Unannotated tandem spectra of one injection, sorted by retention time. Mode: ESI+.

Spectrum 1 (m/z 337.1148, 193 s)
MZ & Intensity \\
95.0544 & 56 \\
97.0682 & 54 \\
105.0376 & 167 \\
123.0852 & 69 \\
123.1204 & 52 \\
136.0669 & 127 \\
159.0876 & 61 \\
161.0994 & 77 \\
166.0935 & 50 \\
167.0720 & 49 \\
178.0919 & 54 \\
181.0559 & 116 \\
187.0825 & 49 \\
202.1090 & 80 \\
215.0279 & 50 \\
221.0963 & 56 \\
235.0952 & 53 \\
248.1732 & 54 \\
261.1064 & 50 \\
290.1833 & 79 \\
321.1782 & 56 \\
335.1582 & 224 \\
335.1993 & 71 \\
337.1154 & 999 \\

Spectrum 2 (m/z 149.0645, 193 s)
MZ & Intensity \\
77.0407 & 180 \\
91.0558 & 47 \\
95.0518 & 426 \\
96.0558 & 44 \\
105.0383 & 999 \\
106.0391 & 103 \\
106.0569 & 42 \\
149.0641 & 261 \\

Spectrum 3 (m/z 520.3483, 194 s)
MZ & Intensity \\
87.0463 & 46 \\
89.0626 & 801 \\
90.0654 & 44 \\
103.0419 & 23 \\
107.0752 & 21 \\
124.0441 & 28 \\
131.0739 & 30 \\
133.0902 & 999 \\
134.0942 & 77 \\
175.1022 & 27 \\
177.1180 & 358 \\
178.1219 & 33 \\
219.1075 & 27 \\
221.1443 & 60 \\
265.1715 & 22 \\
268.0927 & 31 \\
337.1149 & 37 \\
503.3232 & 150 \\
504.3281 & 37 \\
517.2405 & 37 \\
518.2472 & 20 \\

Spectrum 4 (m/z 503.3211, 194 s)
MZ & Intensity \\
87.0467 & 100 \\
89.0625 & 999 \\
90.0654 & 36 \\
131.0766 & 57 \\
133.0627 & 45 \\
133.0904 & 905 \\
134.0943 & 77 \\
151.0421 & 43 \\
175.0851 & 36 \\
177.0578 & 39 \\
177.1165 & 225 \\
181.0564 & 68 \\
207.1100 & 44 \\
221.1492 & 38 \\
233.0767 & 39 \\
251.1320 & 47 \\
261.1216 & 58 \\
265.1125 & 96 \\
265.1496 & 73 \\
275.0933 & 68 \\
277.1116 & 53 \\
283.1282 & 34 \\
291.1234 & 35 \\
293.1029 & 41 \\
293.1445 & 45 \\
500.2056 & 64 \\
500.2677 & 52 \\
501.2404 & 43 \\

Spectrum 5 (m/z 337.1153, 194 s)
MZ & Intensity \\
97.0671 & 56 \\
105.0370 & 85 \\
108.0833 & 60 \\
121.1045 & 53 \\
131.0894 & 49 \\
134.9972 & 39 \\
135.0903 & 38 \\
136.0672 & 191 \\
138.0661 & 44 \\
139.0562 & 42 \\
143.1223 & 44 \\
148.0664 & 193 \\
149.0664 & 72 \\
150.0654 & 38 \\
153.0939 & 43 \\
159.1240 & 38 \\
163.0906 & 49 \\
181.0587 & 52 \\
189.0995 & 44 \\
204.1291 & 118 \\
215.1178 & 43 \\
293.1819 & 45 \\
319.1728 & 49 \\
323.1991 & 43 \\
335.1600 & 172 \\
337.1153 & 999 \\

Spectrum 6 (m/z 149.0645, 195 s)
MZ & Intensity \\
77.0412 & 288 \\
91.0573 & 74 \\
95.0520 & 263 \\
105.0390 & 999 \\
106.0427 & 57 \\
123.0160 & 36 \\
149.0644 & 182 \\

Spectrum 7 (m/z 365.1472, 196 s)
MZ & Intensity \\
93.0727 & 35 \\
105.0415 & 58 \\
106.0436 & 40 \\
107.0526 & 40 \\
109.0673 & 54 \\
123.0504 & 40 \\
124.0549 & 38 \\
136.0772 & 37 \\
137.0618 & 59 \\
139.0540 & 44 \\
145.1052 & 37 \\
147.0858 & 53 \\
149.0618 & 45 \\
161.0687 & 42 \\
165.0995 & 41 \\
167.0753 & 999 \\
168.0802 & 143 \\
172.1362 & 35 \\
181.0548 & 64 \\
273.1265 & 43 \\
301.1172 & 38 \\
318.1292 & 35 \\
345.1388 & 37 \\
349.1783 & 72 \\
349.2130 & 36 \\
363.1600 & 63 \\
363.1996 & 58 \\
365.1508 & 304 \\

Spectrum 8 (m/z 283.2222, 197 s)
MZ & Intensity \\
70.0677 & 828 \\
91.0564 & 83 \\
97.0683 & 94 \\
98.9792 & 135 \\
107.0902 & 75 \\
109.0670 & 75 \\
110.0422 & 65 \\
110.9785 & 116 \\
112.0899 & 382 \\
123.0477 & 68 \\
125.0631 & 82 \\
128.9913 & 76 \\
137.0685 & 75 \\
147.0000 & 83 \\
149.0992 & 99 \\
153.0602 & 199 \\
171.0735 & 75 \\
181.0549 & 999 \\
182.0603 & 85 \\
200.0066 & 88 \\
205.1315 & 87 \\
218.1246 & 66 \\
219.0251 & 152 \\
236.1345 & 113 \\
237.0369 & 290 \\
255.0462 & 67 \\
265.1517 & 112 \\
278.0191 & 74 \\

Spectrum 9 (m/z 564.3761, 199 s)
MZ & Intensity \\
87.0473 & 53 \\
89.0627 & 621 \\
90.0668 & 31 \\
107.0740 & 22 \\
131.0749 & 40 \\
133.0903 & 999 \\
134.0942 & 77 \\
175.1029 & 38 \\
177.1181 & 384 \\
178.1214 & 38 \\
221.1461 & 78 \\
249.1188 & 22 \\
265.1734 & 33 \\
337.1156 & 25 \\
503.3224 & 26 \\
547.3494 & 190 \\
548.3513 & 48 \\
564.3744 & 48 \\

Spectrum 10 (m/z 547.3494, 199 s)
MZ & Intensity \\
87.0472 & 75 \\
89.0628 & 811 \\
90.0665 & 48 \\
107.0720 & 20 \\
131.0743 & 42 \\
133.0904 & 999 \\
134.0936 & 48 \\
175.1033 & 26 \\
177.1181 & 321 \\
181.0549 & 49 \\
221.1467 & 42 \\
233.0869 & 22 \\
249.1196 & 30 \\
265.1505 & 24 \\
285.1402 & 99 \\
307.1619 & 35 \\
319.1144 & 24 \\
337.1136 & 102 \\
338.1179 & 34 \\
545.2157 & 27 \\
547.3499 & 26 \\

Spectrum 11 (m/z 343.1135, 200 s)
MZ & Intensity \\
95.0511 & 50 \\
97.0322 & 35 \\
99.0474 & 29 \\
105.0367 & 441 \\
105.0747 & 36 \\
106.0408 & 24 \\
123.0488 & 26 \\
123.0844 & 26 \\
130.1278 & 46 \\
135.0833 & 31 \\
137.0666 & 47 \\
140.0511 & 101 \\
149.1030 & 24 \\
153.0612 & 80 \\
155.0742 & 46 \\
161.0664 & 37 \\
161.1018 & 27 \\
163.0810 & 519 \\
164.0842 & 70 \\
167.0747 & 24 \\
171.0714 & 54 \\
181.0557 & 999 \\
182.0593 & 76 \\
183.1097 & 23 \\
229.0785 & 24 \\
245.0758 & 25 \\
341.1580 & 26 \\
341.2023 & 47 \\

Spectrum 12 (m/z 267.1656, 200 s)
MZ & Intensity \\
115.0580 & 28 \\
128.0659 & 47 \\
129.0748 & 112 \\
131.0901 & 62 \\
141.0752 & 44 \\
142.0819 & 34 \\
144.0612 & 66 \\
145.0674 & 35 \\
146.0773 & 28 \\
157.0699 & 69 \\
158.0768 & 30 \\
159.0856 & 183 \\
161.1016 & 40 \\
169.0802 & 34 \\
170.0785 & 52 \\
171.0871 & 48 \\
175.0809 & 27 \\
187.0816 & 84 \\
189.0611 & 24 \\
189.0973 & 36 \\
203.0755 & 61 \\
204.0856 & 87 \\
205.0914 & 31 \\
231.1091 & 36 \\
249.1201 & 143 \\
249.1539 & 168 \\
265.1496 & 63 \\
267.1655 & 999 \\

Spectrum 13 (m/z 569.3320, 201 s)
MZ & Intensity \\
137.0620 & 8 \\
167.0770 & 13 \\
181.0569 & 14 \\
183.0731 & 10 \\
189.0980 & 5 \\
219.1116 & 6 \\
233.1250 & 11 \\
237.1212 & 7 \\
249.1200 & 202 \\
250.1227 & 25 \\
251.1354 & 8 \\
267.1641 & 65 \\
268.1696 & 12 \\
301.1399 & 9 \\
323.1547 & 25 \\
324.1646 & 6 \\
325.1380 & 5 \\
325.1745 & 11 \\
325.2095 & 6 \\
327.1519 & 6 \\
329.1384 & 6 \\
337.1141 & 9 \\
387.1552 & 5 \\
567.3260 & 7 \\
567.3803 & 11 \\
569.3320 & 999 \\

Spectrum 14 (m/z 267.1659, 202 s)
MZ & Intensity \\
105.0376 & 30 \\
128.0654 & 23 \\
129.0745 & 70 \\
131.0896 & 58 \\
141.0761 & 27 \\
142.0819 & 21 \\
143.0898 & 22 \\
144.0617 & 35 \\
145.0692 & 32 \\
156.0642 & 21 \\
157.0700 & 44 \\
159.0861 & 123 \\
161.1026 & 28 \\
169.0805 & 24 \\
170.0784 & 43 \\
171.0845 & 34 \\
175.0807 & 22 \\
187.0825 & 47 \\
189.0585 & 22 \\
203.0766 & 40 \\
204.0850 & 57 \\
215.0310 & 30 \\
249.1203 & 102 \\
249.1539 & 170 \\
250.1230 & 21 \\
250.1574 & 29 \\
265.1492 & 51 \\
267.1653 & 999 \\

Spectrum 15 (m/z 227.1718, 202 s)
MZ & Intensity \\
79.0595 & 119 \\
81.0730 & 180 \\
85.0686 & 133 \\
91.0576 & 267 \\
93.0725 & 159 \\
95.0529 & 224 \\
95.0886 & 299 \\
97.0681 & 427 \\
99.0486 & 142 \\
105.0371 & 342 \\
105.0719 & 343 \\
107.0882 & 285 \\
109.0663 & 321 \\
109.1049 & 999 \\
119.0891 & 178 \\
121.1059 & 170 \\
123.0847 & 800 \\
123.1225 & 136 \\
127.1157 & 143 \\
131.0900 & 162 \\
133.1063 & 348 \\
135.0852 & 200 \\
137.1012 & 148 \\
149.0641 & 141 \\
149.1022 & 126 \\
149.1366 & 222 \\
151.1166 & 663 \\
181.0551 & 211 \\

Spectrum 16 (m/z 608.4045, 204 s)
MZ & Intensity \\
87.0472 & 66 \\
89.0628 & 597 \\
90.0664 & 25 \\
107.0737 & 21 \\
131.0746 & 55 \\
133.0905 & 999 \\
134.0939 & 66 \\
175.1027 & 49 \\
177.1183 & 434 \\
178.1221 & 39 \\
221.1462 & 87 \\
265.1747 & 46 \\
267.1658 & 144 \\
309.2008 & 29 \\
591.3774 & 231 \\
592.3805 & 62 \\
608.4034 & 101 \\

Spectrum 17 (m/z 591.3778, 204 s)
MZ & Intensity \\
87.0474 & 64 \\
89.0627 & 698 \\
90.0663 & 31 \\
117.0949 & 22 \\
131.0749 & 43 \\
133.0902 & 999 \\
134.0937 & 75 \\
175.1022 & 38 \\
177.1182 & 349 \\
178.1218 & 29 \\
221.1458 & 45 \\
267.1650 & 43 \\
315.1689 & 33 \\
591.3773 & 20 \\

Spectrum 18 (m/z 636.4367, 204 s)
MZ & Intensity \\
89.0624 & 319 \\
131.0750 & 35 \\
133.0901 & 999 \\
134.0913 & 42 \\
149.0656 & 39 \\
175.1032 & 49 \\
177.1176 & 505 \\
181.0553 & 71 \\
221.1460 & 114 \\
249.1185 & 42 \\
267.1642 & 130 \\
301.1440 & 90 \\
309.1513 & 49 \\
319.1071 & 60 \\
319.1600 & 44 \\
321.1783 & 98 \\
323.1544 & 71 \\
325.2115 & 47 \\
337.1171 & 93 \\
353.2289 & 36 \\
367.2155 & 37 \\
391.1951 & 36 \\
393.2043 & 46 \\
395.1816 & 37 \\
397.1316 & 134 \\
591.3779 & 333 \\
592.3840 & 138 \\
636.4355 & 799 \\

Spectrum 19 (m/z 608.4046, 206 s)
MZ & Intensity \\
87.0483 & 70 \\
89.0630 & 568 \\
103.0426 & 85 \\
131.0754 & 47 \\
133.0904 & 962 \\
134.0939 & 62 \\
177.1183 & 411 \\
181.0558 & 179 \\
221.1450 & 82 \\
267.1649 & 999 \\
268.1678 & 147 \\
285.1405 & 128 \\
291.1306 & 90 \\
293.1457 & 55 \\
295.1657 & 54 \\
319.1186 & 75 \\
337.1144 & 71 \\
347.1575 & 61 \\
349.1400 & 44 \\
349.1726 & 110 \\
351.1905 & 69 \\
363.1467 & 45 \\
365.1485 & 178 \\
367.1870 & 96 \\
367.2191 & 69 \\
591.3824 & 159 \\
592.3796 & 56 \\
608.4019 & 83 \\

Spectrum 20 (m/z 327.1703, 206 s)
MZ & Intensity \\
95.0533 & 70 \\
95.0890 & 64 \\
103.0583 & 74 \\
105.0739 & 67 \\
107.0535 & 52 \\
107.0869 & 54 \\
109.0688 & 80 \\
122.0402 & 53 \\
123.0843 & 72 \\
125.0995 & 59 \\
131.0537 & 163 \\
133.0689 & 153 \\
135.0849 & 109 \\
137.0643 & 999 \\
138.0682 & 113 \\
145.0722 & 87 \\
149.0971 & 72 \\
151.0806 & 164 \\
163.0804 & 223 \\
203.0676 & 48 \\
207.1555 & 118 \\
225.1690 & 57 \\
235.1182 & 48 \\
247.0949 & 96 \\
284.2318 & 145 \\
301.1412 & 104 \\
307.2116 & 160 \\
325.2187 & 503 \\

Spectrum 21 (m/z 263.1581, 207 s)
MZ & Intensity \\
79.0573 & 61 \\
81.0741 & 224 \\
83.0518 & 45 \\
83.0887 & 322 \\
91.0548 & 31 \\
93.0761 & 46 \\
97.1045 & 801 \\
98.1085 & 32 \\
99.0472 & 42 \\
107.0554 & 35 \\
107.0894 & 261 \\
108.0906 & 48 \\
109.1050 & 91 \\
117.0731 & 41 \\
123.0862 & 84 \\
125.1006 & 999 \\
126.1040 & 63 \\
133.1079 & 35 \\
135.0862 & 167 \\
143.1125 & 39 \\
149.1016 & 42 \\
151.1210 & 60 \\
153.0971 & 83 \\
171.1076 & 253 \\
189.1191 & 291 \\
227.1363 & 304 \\
228.1391 & 48 \\
245.1466 & 70 \\

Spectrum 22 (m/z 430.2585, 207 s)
MZ & Intensity \\
81.0749 & 48 \\
99.0471 & 56 \\
102.0959 & 76 \\
107.0898 & 56 \\
115.0426 & 106 \\
123.1213 & 95 \\
133.0716 & 46 \\
159.0708 & 215 \\
160.0730 & 54 \\
163.0816 & 41 \\
167.0755 & 156 \\
177.0998 & 40 \\
189.0957 & 40 \\
216.1316 & 999 \\
217.1330 & 149 \\
227.0691 & 97 \\
240.0932 & 102 \\
242.1469 & 58 \\
245.0771 & 198 \\
263.0895 & 298 \\
267.2154 & 44 \\
301.1044 & 92 \\
301.1431 & 51 \\
319.1154 & 271 \\
320.1218 & 68 \\
427.2344 & 40 \\
428.2362 & 45 \\
430.2610 & 105 \\

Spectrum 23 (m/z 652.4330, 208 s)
MZ & Intensity \\
87.0470 & 55 \\
89.0629 & 572 \\
90.0659 & 30 \\
131.0751 & 52 \\
133.0907 & 999 \\
134.0942 & 64 \\
175.1031 & 52 \\
177.1186 & 446 \\
178.1219 & 45 \\
221.1460 & 98 \\
265.1737 & 41 \\
309.2012 & 28 \\
337.1166 & 180 \\
338.1197 & 34 \\
353.2278 & 23 \\
635.4056 & 210 \\
636.4098 & 66 \\
652.4326 & 122 \\

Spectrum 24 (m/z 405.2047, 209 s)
MZ & Intensity \\
107.0526 & 34 \\
131.0542 & 44 \\
133.0692 & 43 \\
137.0635 & 26 \\
151.0818 & 22 \\
152.0517 & 21 \\
161.0647 & 69 \\
163.0812 & 101 \\
167.0764 & 999 \\
168.0792 & 79 \\
175.0823 & 25 \\
181.0923 & 51 \\
187.0814 & 24 \\
193.0928 & 104 \\
194.0978 & 21 \\
219.1097 & 46 \\

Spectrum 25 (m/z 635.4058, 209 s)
MZ & Intensity \\
87.0471 & 77 \\
89.0629 & 713 \\
90.0663 & 32 \\
107.0756 & 20 \\
117.0948 & 29 \\
131.0745 & 72 \\
133.0907 & 999 \\
134.0939 & 64 \\
175.1035 & 41 \\
177.1184 & 402 \\
221.1493 & 33 \\
250.1627 & 31 \\
291.1320 & 50 \\
307.1652 & 51 \\
319.1602 & 23 \\
321.1413 & 105 \\
322.1439 & 32 \\
323.1584 & 60 \\
325.1751 & 26 \\
337.1135 & 62 \\
337.1831 & 39 \\
351.1905 & 54 \\
353.2138 & 28 \\
365.1474 & 35 \\
367.2202 & 29 \\
591.3814 & 22 \\
633.2657 & 25 \\
635.4055 & 25 \\

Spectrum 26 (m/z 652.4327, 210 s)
MZ & Intensity \\
87.0476 & 25 \\
89.0625 & 260 \\
90.0662 & 21 \\
131.0746 & 28 \\
133.0905 & 491 \\
134.0946 & 24 \\
175.1037 & 30 \\
177.1187 & 188 \\
178.1214 & 23 \\
181.0575 & 23 \\
205.0924 & 46 \\
221.1452 & 36 \\
307.1620 & 57 \\
337.1163 & 999 \\
337.1717 & 29 \\
338.1190 & 136 \\
339.1248 & 25 \\
367.2184 & 28 \\
635.4025 & 113 \\
636.4109 & 27 \\
652.4313 & 60 \\

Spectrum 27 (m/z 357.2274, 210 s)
MZ & Intensity \\
81.0735 & 118 \\
84.0842 & 148 \\
95.0863 & 47 \\
99.0480 & 147 \\
102.0949 & 153 \\
105.0382 & 159 \\
115.0428 & 184 \\
123.1210 & 385 \\
126.0582 & 42 \\
143.0997 & 575 \\
145.0551 & 390 \\
153.0592 & 74 \\
156.1076 & 102 \\
159.0708 & 533 \\
161.0650 & 68 \\
163.0816 & 244 \\
167.0764 & 45 \\
176.0975 & 59 \\
202.1148 & 931 \\
203.1181 & 80 \\
216.1307 & 999 \\
217.1340 & 109 \\
228.1325 & 61 \\
242.1470 & 57 \\
245.1570 & 83 \\
250.1661 & 106 \\
324.2291 & 85 \\
355.1856 & 48 \\

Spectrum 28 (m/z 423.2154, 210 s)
MZ & Intensity \\
131.0528 & 41 \\
137.0641 & 31 \\
145.0691 & 54 \\
146.0734 & 34 \\
161.0652 & 62 \\
163.0809 & 73 \\
167.0762 & 999 \\
168.0797 & 108 \\
173.0661 & 116 \\
174.0690 & 88 \\
175.0776 & 34 \\
180.9964 & 41 \\
181.0924 & 50 \\
187.0816 & 48 \\
190.0700 & 44 \\
191.0721 & 46 \\
193.0920 & 102 \\
205.0917 & 90 \\
206.0968 & 117 \\
217.0915 & 67 \\
218.0971 & 79 \\
219.1088 & 47 \\
233.0845 & 40 \\
316.1016 & 34 \\
331.1221 & 31 \\
383.1757 & 50 \\
421.1970 & 34 \\
423.2144 & 97 \\

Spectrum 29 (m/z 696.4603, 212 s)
MZ & Intensity \\
87.0472 & 54 \\
89.0630 & 450 \\
90.0663 & 20 \\
131.0746 & 59 \\
133.0906 & 999 \\
134.0941 & 77 \\
175.1027 & 65 \\
177.1184 & 457 \\
178.1226 & 51 \\
219.1306 & 22 \\
221.1460 & 109 \\
265.1743 & 52 \\
309.2020 & 40 \\
353.2287 & 26 \\
397.2560 & 23 \\
549.1744 & 27 \\
679.4329 & 276 \\
680.4371 & 84 \\
681.4396 & 22 \\
696.4591 & 225 \\

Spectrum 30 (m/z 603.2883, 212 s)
MZ & Intensity \\
181.0557 & 72 \\
227.0668 & 65 \\
245.0779 & 246 \\
246.0812 & 23 \\
263.0892 & 579 \\
264.0927 & 58 \\
281.1003 & 42 \\
415.1778 & 999 \\
416.1811 & 211 \\
417.1828 & 39 \\
433.1884 & 52 \\

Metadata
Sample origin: Homo sapiens
Mass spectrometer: maXis
Preparation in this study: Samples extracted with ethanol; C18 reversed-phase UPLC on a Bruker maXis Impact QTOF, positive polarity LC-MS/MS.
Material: oral cavity swab
Method: C18 RP-UPLC maXis Impact positive mode
Clinical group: healthy late preterm infant
Keywords: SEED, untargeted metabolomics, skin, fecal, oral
